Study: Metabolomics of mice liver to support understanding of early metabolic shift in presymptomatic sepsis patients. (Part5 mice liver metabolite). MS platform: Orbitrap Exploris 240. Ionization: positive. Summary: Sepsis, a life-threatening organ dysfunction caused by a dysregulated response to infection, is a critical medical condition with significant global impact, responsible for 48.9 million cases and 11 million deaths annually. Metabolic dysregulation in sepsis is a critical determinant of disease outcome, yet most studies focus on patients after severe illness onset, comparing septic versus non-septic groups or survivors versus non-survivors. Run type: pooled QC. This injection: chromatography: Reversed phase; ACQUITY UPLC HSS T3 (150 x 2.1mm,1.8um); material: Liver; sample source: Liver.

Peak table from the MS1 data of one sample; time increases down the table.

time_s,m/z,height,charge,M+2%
556,834.274,9.1e5,-,-
556,746.404,6.7e5,-,-
556,834.040,5.7e5,-,-
556,789.257,5.5e5,-,-
556,747.824,5.2e5,-,-
556,886.352,4.7e5,-,-
556,301.218,4.5e5,-,-
556,746.297,4.3e5,-,-
556,791.034,3.8e5,1,-
556,833.979,3.3e5,-,-
556,415.209,3.3e5,-,-
556,790.811,3.2e5,3,-
556,746.878,3.2e5,-,-
556,306.264,3.0e5,-,-
556,783.985,2.9e5,-,-
556,945.378,2.9e5,-,-
556,711.981,2.7e5,-,-
556,712.031,2.6e5,-,-
556,837.387,2.4e5,-,-
556,830.268,1.6e5,-,-
556,292.248,1.4e6,-,-
556,97.076,1.2e6,-,-
556,487.231,1.2e6,1,-
556,465.249,1.1e6,1,-
556,746.668,9.9e5,1,-
556,709.186,8.8e5,-,-
556,834.333,8.0e5,-,-
556,363.310,7.0e5,-,-
556,318.244,5.5e5,-,-
556,784.147,5.2e5,1,-
556,579.404,4.8e5,-,-
556,95.085,4.4e5,-,-
556,109.101,4.3e5,-,-
556,838.681,3.7e5,-,-
556,886.166,3.5e5,-,-
556,323.200,3.5e5,-,-
556,503.205,3.4e5,-,-
556,201.185,3.4e5,-,-
556,372.347,3.3e5,-,-
556,749.403,3.1e5,-,-
556,637.469,2.8e5,-,-
556,81.070,2.2e5,-,-
557,787.815,7.4e5,2,-
557,742.769,4.9e5,-,-
557,746.352,4.9e5,-,-
557,710.234,4.1e5,-,-
557,385.293,4.1e5,-,-
557,709.535,4.0e5,-,-
557,747.772,3.7e5,-,-
557,710.582,3.4e5,-,-
557,748.769,3.2e5,-,-
557,887.601,2.9e5,-,-
557,945.509,2.8e5,-,-
557,748.034,2.8e5,-,-
557,833.503,1.5e5,-,-
557,203.081,1.5e5,-,-
558,787.870,1.1e6,3,-
558,746.615,9.8e5,-,-
558,268.227,9.7e5,-,-
558,191.179,8.5e5,-,-
558,945.240,3.9e5,-,-
558,886.541,3.9e5,-,-
558,710.483,3.7e5,-,-
558,233.190,3.7e5,-,-
558,790.923,2.9e5,-,-
558,749.559,2.3e5,-,-
558,709.084,5.1e5,-,-
558,835.802,2.4e5,-,-
559,373.306,6.8e5,-,-
559,746.827,6.6e5,-,-
559,709.435,4.8e5,-,-
560,675.605,3.3e5,-,-
560,335.279,1.3e5,-,-
561,429.319,6.3e5,-,-
561,387.274,5.6e5,1,-
561,531.257,5.3e5,-,-
561,789.203,4.0e5,-,-
562,129.052,1.2e5,-,-
562,300.290,1.2e5,-,-
563,163.977,9.9e5,-,-
563,308.900,4.1e5,-,-
563,542.324,3.4e5,-,-
563,834.037,1.5e5,-,-
564,390.358,5.3e5,-,-
564,280.162,1.5e5,-,-
564,398.275,3.1e5,-,-
564,253.216,2.1e5,-,-
564,115.039,1.5e5,-,-
565,473.345,2.5e5,-,-
565,405.285,7.1e5,1,18
565,271.190,4.5e5,-,-
565,288.217,2.3e5,-,-
565,741.458,1.6e5,2,-
565,623.453,1.6e5,2,-
565,416.354,1.2e5,-,-
566,344.227,3.1e5,-,-
566,739.607,2.8e5,1,-
566,719.446,2.6e5,2,-
566,267.268,2.3e5,-,-
566,293.173,2.2e5,-,-
566,349.181,1.8e5,-,-
566,443.241,1.2e5,-,-
567,397.272,1.3e6,-,-
567,383.304,4.0e5,-,-
567,615.456,2.8e5,2,-
567,402.339,2.7e5,-,-
567,371.327,9.7e5,1,-
567,518.324,4.0e5,-,-
567,697.432,3.7e5,2,-
567,393.309,2.4e5,-,-
567,364.227,1.7e5,-,-
568,675.419,6.4e5,2,-
568,209.190,1.4e5,-,-
569,653.406,9.5e5,2,-
569,592.373,1.3e6,1,-
569,631.393,1.1e6,2,-
569,214.217,1.5e5,-,-
569,115.039,1.4e5,-,-
569,476.307,1.2e5,-,-
570,601.440,1.6e5,2,-
570,251.186,1.2e5,-,-
571,609.380,1.3e6,2,-
571,258.243,9.9e5,1,-
571,660.489,1.6e5,-,-
572,636.399,1.1e6,1,-
572,616.462,2.8e5,-,-
573,107.070,9.0e5,-,-
573,572.437,2.0e5,-,-
573,115.038,1.4e5,-,-
573,425.215,9.7e5,1,-
573,329.159,8.4e5,1,-
573,264.253,2.6e5,-,-
573,280.225,2.5e5,-,-
573,269.209,2.4e5,-,-
573,361.222,2.0e5,-,-
574,484.385,2.8e5,-,-
574,528.411,2.5e5,-,-
575,680.425,9.1e5,1,-
575,291.253,8.9e5,1,-
575,600.468,7.3e5,1,-
575,494.324,4.6e5,-,-
575,308.280,3.6e5,-,-
575,440.358,2.6e5,-,-
575,335.279,2.3e5,-,-
575,115.038,1.7e5,-,-
575,279.232,1.4e5,-,-
575,284.331,6.7e5,1,-
575,396.332,2.9e5,-,-
575,352.306,2.3e5,-,-
575,579.427,1.9e5,-,-
575,408.253,1.6e5,-,-
575,424.363,1.2e5,-,-
577,330.337,6.4e5,1,-
577,724.451,5.0e5,1,-
577,936.568,5.0e5,1,-
577,644.494,2.4e5,-,-
577,455.288,1.0e6,2,-
577,892.542,7.6e5,1,22
577,298.274,1.4e5,-,-
578,593.442,3.2e5,-,-
578,341.173,2.1e5,-,-
578,320.243,1.8e5,-,-
579,848.516,1.1e6,1,15
579,433.274,4.2e5,2,-
579,241.216,2.0e5,-,-
579,768.477,1.9e5,-,-
579,452.280,1.8e5,-,-
579,804.490,1.3e6,1,16
580,422.311,1.2e6,1,-
580,405.285,8.6e5,1,-
580,375.290,4.7e5,2,-
580,387.274,2.0e5,-,-
580,298.347,1.3e5,-,-
581,231.159,8.9e5,-,-
581,397.304,4.5e5,2,-
581,496.306,2.7e5,-,-
581,199.133,1.8e5,-,-
581,332.279,1.4e5,-,-
581,716.437,1.3e6,1,15
581,185.117,9.6e5,-,-
581,325.178,2.5e5,-,-
581,139.112,1.9e5,-,-
582,672.411,1.1e6,1,12
582,121.101,1.3e5,-,-
583,593.944,1.7e5,-,-
583,541.335,1.5e5,-,-
583,628.385,8.0e5,1,-
583,557.413,1.8e5,-,-
584,318.264,7.8e5,1,-
584,177.112,1.7e5,-,-
584,372.347,4.3e5,1,-
584,394.330,2.2e5,-,-
585,584.358,5.3e5,1,-
585,444.362,4.1e5,-,-
585,540.332,4.0e5,-,-
585,535.400,1.3e5,-,-
585,71.049,1.2e5,-,-
587,343.295,2.0e5,-,-
587,267.268,1.3e5,-,-
588,267.194,1.9e5,-,-
